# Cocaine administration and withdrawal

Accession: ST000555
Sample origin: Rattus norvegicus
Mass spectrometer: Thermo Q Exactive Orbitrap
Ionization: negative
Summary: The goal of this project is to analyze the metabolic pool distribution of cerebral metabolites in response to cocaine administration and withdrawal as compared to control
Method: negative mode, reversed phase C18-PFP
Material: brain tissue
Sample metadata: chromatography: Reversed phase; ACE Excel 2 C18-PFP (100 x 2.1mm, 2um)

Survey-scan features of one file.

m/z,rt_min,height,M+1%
281.3,2.90,8.8e3,-
466.0,2.90,7.5e3,-
578.1,2.90,7.5e3,-
757.1,2.90,7.4e3,-
213.1,2.90,7.3e3,-
919.7,2.90,7.1e3,-
957.1,2.90,7.0e3,69
447.2,2.90,6.9e3,-
663.0,2.90,6.8e3,-
750.0,2.90,6.6e3,-
970.7,2.90,6.6e3,-
669.0,2.90,6.4e3,-
802.1,2.90,6.2e3,-
859.8,2.90,6.1e3,-
580.4,2.90,6.1e3,-
659.3,2.90,5.6e3,-
738.1,2.91,2.7e4,31
583.1,2.91,2.3e4,26
445.9,2.91,1.3e4,-
559.2,2.91,1.1e4,-
979.4,2.91,1.0e4,-
959.0,2.91,8.7e3,-
831.9,2.91,8.7e3,-
833.7,2.91,7.8e3,-
680.9,2.91,6.1e3,-
667.1,2.91,6.0e3,-
783.2,2.92,3.7e4,45
736.3,2.92,1.7e4,-
835.9,2.92,5.6e3,-
900.1,2.92,3.7e4,41
371.1,2.92,2.5e4,-
731.9,2.92,1.6e4,42
991.0,2.92,1.1e4,-
920.2,2.92,9.2e3,-
630.2,2.92,6.6e3,-
922.1,2.92,6.5e3,-
720.3,2.93,2.9e4,-
270.1,2.93,2.0e4,-
338.2,2.93,1.8e4,-
628.2,2.93,1.7e4,33
272.1,2.93,6.8e3,-
989.0,2.93,6.7e3,100
620.3,2.94,1.1e4,-
980.9,2.94,5.9e3,-
384.0,2.95,7.5e3,-
460.0,2.95,5.6e3,37
382.0,2.96,2.1e4,25
747.1,2.96,1.5e4,54
241.1,2.96,1.3e4,-
765.0,2.96,1.1e4,53
458.1,2.96,7.9e3,46
603.9,2.96,7.7e3,-
788.0,2.96,6.9e3,68
601.9,2.96,1.4e4,32
766.9,2.96,9.8e3,46
302.2,2.96,5.8e3,-
884.2,2.97,5.9e3,-
781.1,2.97,5.7e3,-
758.1,2.98,1.1e4,-
737.9,2.98,3.1e4,30
759.3,2.98,1.0e4,-
760.2,2.98,9.2e3,39
790.0,2.98,6.0e3,47
777.2,2.98,5.8e3,-
773.1,2.99,3.4e4,27
287.1,2.99,1.9e4,-
775.2,2.99,1.6e4,44
397.1,2.99,1.2e4,-
271.1,2.99,1.1e4,-
903.6,3.00,3.1e4,49
377.2,3.00,2.7e4,18
848.7,3.00,1.1e4,31
242.1,3.00,6.3e3,-
522.3,3.00,6.0e3,-
725.4,3.01,1.3e4,-
748.0,3.01,1.0e4,70
338.3,3.01,9.5e3,-
915.6,3.01,7.3e3,-
816.2,3.01,6.8e3,-
796.1,3.01,5.9e3,-
372.2,3.02,2.5e4,-
846.9,3.02,2.0e4,40
700.9,3.02,2.0e4,23
253.2,3.02,1.4e4,-
306.1,3.02,1.2e4,-
821.9,3.02,1.0e4,68
770.0,3.02,7.3e3,-
227.1,3.02,6.9e3,24
465.1,3.02,1.7e4,-
832.3,3.02,9.4e3,28
493.2,3.02,7.0e3,-
907.1,3.02,6.2e3,-
724.2,3.02,6.0e3,-
336.3,3.02,6.0e3,-
488.2,3.04,6.5e3,43
309.0,3.05,1.1e4,28
373.1,3.05,1.1e4,-
507.3,3.05,7.8e3,-
283.1,3.05,2.1e4,17
553.2,3.06,3.7e4,38
224.0,3.06,2.6e4,24
736.8,3.06,1.9e4,50
472.3,3.06,1.8e4,-
639.0,3.06,1.4e4,46
575.2,3.06,1.4e4,36
796.3,3.06,1.2e4,62
287.1,3.06,8.0e3,-
818.7,3.07,2.5e4,76
348.9,3.07,1.8e4,-
841.0,3.07,1.6e4,48
490.0,3.07,1.5e4,-
363.0,3.07,1.0e4,-
927.1,3.07,8.6e3,-
301.0,3.07,8.4e3,-
305.1,3.07,7.8e3,-
759.2,3.07,6.0e3,-
559.8,3.08,2.9e4,40
603.2,3.08,6.5e3,-
376.9,3.08,1.0e4,23
666.7,3.10,1.2e4,-
889.5,3.11,1.1e4,-
470.3,3.11,1.1e4,-
829.5,3.11,9.1e3,-
912.7,3.11,7.8e3,-
809.0,3.11,7.5e3,-
612.1,3.11,6.1e3,-
590.5,3.11,5.8e3,-
758.2,3.11,5.7e3,61
775.8,3.11,2.5e4,58
509.9,3.11,2.3e4,-
354.1,3.11,1.1e4,31
791.9,3.11,9.3e3,-
889.2,3.11,8.9e3,-
300.2,3.11,8.7e3,-
772.9,3.11,8.7e3,-
360.1,3.11,8.1e3,-
385.2,3.11,6.8e3,-
909.7,3.11,6.4e3,-
468.4,3.11,5.8e3,-
469.1,3.11,5.6e3,-
998.7,3.12,3.7e4,46
627.8,3.12,3.6e4,60
629.8,3.12,3.5e4,42
619.4,3.12,3.1e4,37
754.0,3.12,3.0e4,42
751.9,3.12,3.0e4,45
773.8,3.12,2.9e4,45
996.7,3.12,2.2e4,-
789.8,3.12,1.9e4,-
484.1,3.12,1.6e4,-
756.0,3.12,1.2e4,-
750.0,3.12,1.2e4,44
793.9,3.12,8.7e3,-
822.5,3.12,7.7e3,71
744.9,3.12,7.5e3,-
368.2,3.12,7.5e3,-
422.1,3.12,7.1e3,-
545.1,3.12,6.8e3,-
526.2,3.12,6.6e3,-
994.9,3.12,6.2e3,72
772.0,3.12,6.1e3,-
871.6,3.12,5.6e3,-
700.7,3.13,1.8e4,-
414.2,3.13,1.5e4,38
657.7,3.13,1.0e4,-
659.9,3.13,9.2e3,-
367.3,3.13,8.6e3,-
235.1,3.13,7.4e3,-
668.7,3.13,5.8e3,-
795.0,3.13,1.5e4,45
702.9,3.13,1.4e4,44
527.1,3.13,1.2e4,-
702.1,3.13,1.1e4,-
562.2,3.13,1.0e4,30
328.0,3.13,8.1e3,-
327.2,3.13,7.6e3,-
585.2,3.13,7.4e3,-
793.0,3.14,1.3e4,-
550.2,3.14,1.1e4,41
325.9,3.14,1.0e4,-
958.5,3.14,7.6e3,71
488.2,3.15,1.7e4,-
500.2,3.15,7.5e3,39
458.1,3.16,1.7e4,-
223.1,3.18,7.4e3,-
361.2,3.18,7.3e3,-
431.2,3.19,3.4e4,24
537.3,3.19,7.4e3,39
988.6,3.21,7.7e3,-
961.8,3.22,1.8e4,-
285.2,3.22,1.1e4,-
984.3,3.22,5.6e3,-
237.1,3.22,6.1e3,-
488.2,3.23,1.7e4,32
376.2,3.23,6.0e3,-
972.5,3.23,5.7e3,-
962.6,3.24,8.5e3,37
458.2,3.25,1.9e4,30
320.0,3.25,7.3e3,-
346.2,3.26,1.5e4,27
